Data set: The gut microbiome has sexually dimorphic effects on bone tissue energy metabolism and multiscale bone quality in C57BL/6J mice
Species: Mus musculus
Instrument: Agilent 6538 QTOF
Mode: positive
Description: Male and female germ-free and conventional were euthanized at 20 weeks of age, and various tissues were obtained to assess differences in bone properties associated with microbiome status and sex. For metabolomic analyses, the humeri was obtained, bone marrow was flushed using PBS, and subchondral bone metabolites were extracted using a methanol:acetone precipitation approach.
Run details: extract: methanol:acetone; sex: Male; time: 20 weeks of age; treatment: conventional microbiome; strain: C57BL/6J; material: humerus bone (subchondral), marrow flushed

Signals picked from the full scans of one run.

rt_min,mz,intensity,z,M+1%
16.82,149.042,1.1e3,-,-
16.85,217.103,3.6e3,-,-
16.85,141.953,2.8e3,-,-
16.85,114.914,1.5e3,-,-
16.85,1543.944,9.7e2,-,-
16.87,107.006,3.4e3,-,-
16.87,102.951,1.4e3,-,-
16.87,100.074,1.2e3,-,-
16.87,164.925,1.0e3,-,-
16.89,137.102,2.3e3,-,-
16.89,295.188,8.7e2,-,-
16.91,132.099,1.2e3,-,-
16.91,105.068,1.1e3,-,-
16.91,276.886,1.1e3,-,-
16.94,100.939,2.1e3,-,-
16.96,141.957,2.7e3,-,-
16.96,124.012,2.5e3,-,-
16.96,142.970,2.3e3,-,-
16.96,161.977,2.0e3,-,-
16.96,245.095,1.6e3,-,-
16.96,105.008,1.1e3,-,-
16.98,116.992,1.7e3,-,-
16.98,220.932,1.3e3,-,-
16.98,239.234,1.0e3,-,-
17.01,147.028,3.2e3,-,-
17.01,120.949,1.6e3,-,-
17.01,130.982,1.3e3,-,-
17.01,142.954,1.2e3,-,-
17.03,110.941,2.4e3,-,-
17.03,110.067,2.2e3,-,-
17.03,305.239,1.3e3,-,-
17.03,110.974,1.1e3,-,-
17.05,244.915,3.6e3,-,-
17.05,217.097,3.5e3,-,-
17.05,342.231,1.1e3,-,-
17.07,114.951,1.8e3,-,-
17.07,111.943,1.8e3,-,-
17.07,305.154,1.7e3,-,-
17.07,146.077,9.8e2,-,-
17.10,248.893,1.6e3,-,-
17.10,126.997,1.0e3,-,-
17.10,193.972,9.4e2,-,-
17.12,118.907,2.2e3,-,-
17.12,110.945,2.0e3,-,-
17.12,102.053,1.8e3,-,-
17.12,105.940,1.3e3,-,-
17.14,132.899,2.0e3,-,-
17.14,205.905,1.9e3,-,-
17.14,132.071,1.3e3,-,-
17.16,158.972,1.5e3,-,-
17.16,193.991,1.1e3,-,-
17.19,305.148,1.6e3,-,-
17.23,218.915,1.7e3,-,-
17.26,220.927,1.4e3,-,-
17.28,193.159,1.2e3,-,-
17.28,162.916,1.1e3,-,-
17.30,143.995,1.5e3,-,-
17.30,156.957,1.1e3,-,-
17.30,134.988,1.1e3,-,-
17.32,138.101,3.4e3,-,-
17.32,285.276,2.4e3,-,-
17.35,243.936,1.4e3,-,-
17.35,111.011,1.2e3,-,-
17.35,231.249,1.2e3,-,-
17.39,150.123,1.7e3,-,-
17.39,121.086,1.1e3,-,-
17.41,193.991,1.5e3,-,-
17.41,148.991,1.0e3,-,-
17.41,178.903,9.7e2,-,-
17.44,123.135,8.5e2,-,-
17.46,158.972,2.1e3,-,-
17.46,158.959,1.6e3,-,-
17.46,135.001,1.2e3,-,-
17.51,111.940,1.9e3,-,-
17.51,130.982,1.6e3,-,-
17.51,121.968,1.0e3,-,-
17.53,104.051,8.4e2,-,-
17.55,191.938,1.1e3,-,-
17.55,175.915,9.5e2,-,-
17.57,100.939,3.2e3,-,-
17.57,161.977,1.6e3,-,-
17.57,105.940,1.6e3,-,-
17.57,110.056,1.3e3,-,-
17.60,134.891,1.4e3,-,-
17.60,100.074,1.1e3,-,-
17.62,217.103,3.9e3,-,-
17.62,1259.932,1.5e3,-,-
17.62,150.123,1.4e3,-,-
17.62,162.916,1.3e3,-,-
17.62,178.024,1.3e3,-,-
17.64,133.004,1.4e3,-,-
17.64,420.839,1.3e3,-,-
17.66,305.154,1.7e3,-,-
17.66,143.995,1.5e3,-,-
17.66,214.136,1.4e3,-,-
17.66,140.915,1.4e3,-,-
17.66,297.164,1.2e3,-,-
17.69,138.961,1.2e3,-,-
17.69,201.883,1.1e3,-,-
17.71,110.974,1.7e3,-,-
